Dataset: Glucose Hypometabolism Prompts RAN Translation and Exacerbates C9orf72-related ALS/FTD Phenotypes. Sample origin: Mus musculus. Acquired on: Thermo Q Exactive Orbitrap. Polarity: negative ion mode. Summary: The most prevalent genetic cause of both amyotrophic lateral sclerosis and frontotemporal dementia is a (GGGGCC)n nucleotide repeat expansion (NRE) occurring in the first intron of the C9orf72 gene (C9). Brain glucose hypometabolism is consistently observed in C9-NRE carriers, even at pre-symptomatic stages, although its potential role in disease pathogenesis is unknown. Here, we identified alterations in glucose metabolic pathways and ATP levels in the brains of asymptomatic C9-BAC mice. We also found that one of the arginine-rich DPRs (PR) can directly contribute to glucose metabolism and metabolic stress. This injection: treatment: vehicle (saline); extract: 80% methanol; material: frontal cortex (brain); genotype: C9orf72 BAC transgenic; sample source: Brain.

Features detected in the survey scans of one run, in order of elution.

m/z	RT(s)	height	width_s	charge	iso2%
194.935	746	7.2e4	12	-	-
237.988	746	6.6e4	14	-	-
459.031	746	5.4e4	8	-	-
96.960	746	3.3e4	12	-	-
523.998	746	3.3e4	8	-	-
546.888	746	2.2e4	5	-	-
223.025	746	1.9e4	29	-	-
96.965	748	6.7e4	9	-	-
308.057	748	4.6e4	34	-	-
242.047	748	3.9e4	10	-	-
448.911	748	3.7e4	8	-	-
116.983	748	3.6e4	95	-	-
96.963	748	3.5e4	13	-	-
137.986	748	3.5e4	49	-	-
167.997	748	2.9e4	9	-	-
138.980	748	2.8e4	12	-	-
158.127	748	2.5e4	52	-	-
314.993	748	2.4e4	14	-	-
119.069	748	2.1e4	6	-	-
193.035	748	1.9e4	12	-	-
238.981	748	1.9e4	14	-	-
89.047	748	1.8e4	57	-	-
420.021	749	8.9e4	8	-	-
178.940	749	8.2e4	14	-	-
136.040	749	7.4e4	326	-	-
322.000	749	6.4e4	9	-	-
189.004	749	3.3e4	49	-	-
386.973	749	2.8e4	8	-	-
219.062	749	2.7e4	10	-	-
128.040	749	2.7e4	8	-	-
684.831	749	2.5e4	8	-	-
334.974	749	2.4e4	5	-	-
432.951	749	2.4e4	5	-	-
163.015	749	2.3e4	22	-	-
110.985	749	2.1e4	17	-	-
169.051	749	2.0e4	58	-	-
510.859	750	1.3e5	17	-	-
154.014	750	9.4e4	141	-	-
261.028	750	8.7e4	13	-	-
198.918	750	7.6e4	39	-	-
127.003	750	7.0e4	10	-	-
140.976	750	6.2e4	14	-	-
608.836	750	6.2e4	13	-	-
586.854	750	6.0e4	10	-	-
158.925	750	5.7e4	13	-	-
398.886	750	4.6e4	12	-	-
652.755	750	4.1e4	16	-	-
496.862	750	4.0e4	9	-	-
254.959	750	3.9e4	33	-	-
706.812	750	3.5e4	12	-	-
544.924	750	3.2e4	10	-	-
522.942	750	3.1e4	8	-	-
312.977	750	2.8e4	17	-	-
296.982	750	2.8e4	10	-	-
168.066	750	2.6e4	46	-	-
256.981	750	2.5e4	8	-	-
142.014	750	2.5e4	19	-	-
139.999	750	2.3e4	13	-	-
240.970	750	2.3e4	27	-	-
141.056	750	2.3e4	190	-	-
187.001	750	2.1e4	8	-	-
180.030	750	2.1e4	49	-	-
172.061	750	2.0e4	51	-	-
145.087	750	1.8e4	32	-	-
128.073	750	1.4e4	10	-	-
173.009	752	1.1e5	17	-	-
134.943	752	7.0e4	14	-	-
100.004	752	6.5e4	324	-	-
190.018	752	6.2e4	21	-	-
304.991	752	6.1e4	22	-	-
214.996	752	4.8e4	9	-	-
131.071	752	3.9e4	46	-	-
286.981	752	3.4e4	22	-	-
232.902	752	3.2e4	23	-	-
234.007	752	3.0e4	12	-	-
392.904	752	3.0e4	10	-	-
273.001	752	2.9e4	21	-	-
159.004	752	2.7e4	14	-	-
134.025	752	2.4e4	321	-	-
143.046	752	2.2e4	44	-	-
92.975	752	2.0e4	56	-	-
538.819	752	1.8e4	14	-	-
73.029	753	2.0e5	39	-	-
135.945	753	1.2e5	37	-	-
96.965	753	6.5e4	9	-	-
137.940	753	5.5e4	35	-	-
150.002	753	3.5e4	321	-	-
115.015	753	3.5e4	15	-	-
330.879	753	3.0e4	33	-	-
270.986	753	2.8e4	37	-	-
170.082	753	2.3e4	315	-	-
730.758	753	2.2e4	13	-	-
194.900	753	2.0e4	10	-	-
236.984	753	2.0e4	17	-	-
252.992	754	5.4e4	12	-	-
289.115	754	4.6e4	12	-	-
189.051	754	4.5e4	12	-	-
198.959	754	3.5e4	23	-	-
630.818	754	3.0e4	19	-	-
256.236	754	2.8e4	57	-	-
